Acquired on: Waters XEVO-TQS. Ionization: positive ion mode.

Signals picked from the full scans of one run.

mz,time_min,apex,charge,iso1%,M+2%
96.477,2.77,1.3e7,-,-,-
86.486,2.77,1.1e7,-,-,-
74.318,2.77,1.1e7,-,-,-
145.533,2.77,1.1e7,-,-,-
158.405,2.77,1.1e7,-,-,-
139.129,2.77,1.1e7,-,-,-
119.404,2.77,1.1e7,-,-,-
141.883,2.77,1.1e7,-,-,-
120.877,2.77,1.0e7,-,-,-
128.883,2.77,1.0e7,-,-,-
146.750,2.77,1.0e7,-,-,-
88.151,2.77,9.9e6,-,-,-
84.757,2.77,9.9e6,-,-,-
159.878,2.77,9.7e6,-,-,-
120.621,2.77,9.6e6,-,-,-
145.597,2.77,9.6e6,-,-,-
170.125,2.77,9.6e6,-,-,-
144.252,2.77,9.5e6,-,-,-
71.948,2.77,9.3e6,-,-,-
197.277,2.77,9.2e6,-,-,-
174.223,2.77,9.1e6,-,-,-
154.883,2.77,8.8e6,-,-,-
141.307,2.77,8.7e6,-,-,-
87.511,2.80,1.8e7,-,-,-
56.129,2.80,1.8e7,-,-,-
111.527,2.80,1.5e7,-,-,-
120.557,2.80,1.4e7,-,-,-
82.900,2.80,1.4e7,-,-,-
139.257,2.80,1.2e7,-,-,-
129.203,2.80,1.2e7,-,-,-
143.036,2.80,1.2e7,-,-,-
129.779,2.80,1.2e7,-,-,-
112.104,2.80,1.2e7,-,-,-
139.770,2.80,1.2e7,-,-,-
163.464,2.80,1.1e7,-,-,-
141.114,2.80,1.1e7,-,-,-
146.110,2.80,1.1e7,-,-,-
160.198,2.80,1.1e7,-,-,-
59.331,2.80,1.1e7,-,-,-
161.607,2.80,1.1e7,-,-,-
115.178,2.80,1.1e7,-,-,-
74.254,2.80,1.1e7,-,-,-
126.897,2.80,1.1e7,-,-,-
140.858,2.80,1.1e7,-,-,-
85.269,2.80,1.1e7,-,-,-
142.844,2.80,1.1e7,-,-,-
149.055,2.80,1.0e7,-,-,-
159.110,2.80,1.0e7,-,-,-
126.961,2.80,1.0e7,-,-,-
139.065,2.80,1.0e7,-,-,-
157.573,2.80,1.0e7,-,-,-
142.203,2.80,1.0e7,-,-,-
121.262,2.80,9.7e6,-,-,-
139.321,2.80,9.2e6,-,-,-
155.075,2.80,8.8e6,-,-,-
123.439,2.84,1.8e7,-,-,-
56.321,2.84,1.3e7,-,-,-
85.077,2.84,1.2e7,-,-,-
72.140,2.84,1.2e7,-,-,-
132.085,2.84,1.2e7,-,-,-
139.834,2.84,1.2e7,-,-,-
127.089,2.84,1.1e7,-,-,-
138.553,2.84,1.1e7,-,-,-
141.178,2.84,1.1e7,-,-,-
126.321,2.84,1.1e7,-,-,-
113.897,2.84,1.0e7,-,-,-
279.690,2.84,1.0e7,-,-,-
129.715,2.84,9.6e6,-,-,-
125.745,2.84,9.6e6,-,-,-
134.967,2.84,9.4e6,-,-,-
173.967,2.84,9.2e6,-,-,-
155.588,2.84,8.9e6,-,-,-
278.602,2.91,1.9e7,-,-,-
114.089,2.97,7.6e6,-,-,-
218.857,2.97,6.8e6,-,-,-
191.962,3.01,1.0e7,-,-,-
122.542,3.04,1.3e7,-,-,-
98.398,3.08,1.3e7,-,-,-
56.065,3.11,1.8e7,-,-,-
55.809,3.11,1.7e7,-,-,-
74.126,3.11,1.4e7,-,-,-
85.141,3.11,1.3e7,-,-,-
96.413,3.11,1.3e7,-,-,-
162.568,3.11,1.1e7,-,-,-
171.021,3.11,1.1e7,-,-,-
133.430,3.11,1.1e7,-,-,-
171.213,3.11,1.1e7,-,-,-
170.893,3.11,1.1e7,-,-,-
99.359,3.11,1.1e7,-,-,-
115.306,3.11,1.1e7,-,-,-
138.937,3.11,1.1e7,-,-,-
160.070,3.11,1.0e7,-,-,-
159.046,3.11,9.8e6,-,-,-
130.484,3.11,9.7e6,-,-,-
147.390,3.11,9.7e6,-,-,-
125.168,3.11,9.7e6,-,-,-
197.149,3.11,9.6e6,-,-,-
161.927,3.11,9.2e6,-,-,-
155.395,3.11,8.4e6,-,-,-
55.616,3.14,1.5e7,-,-,-
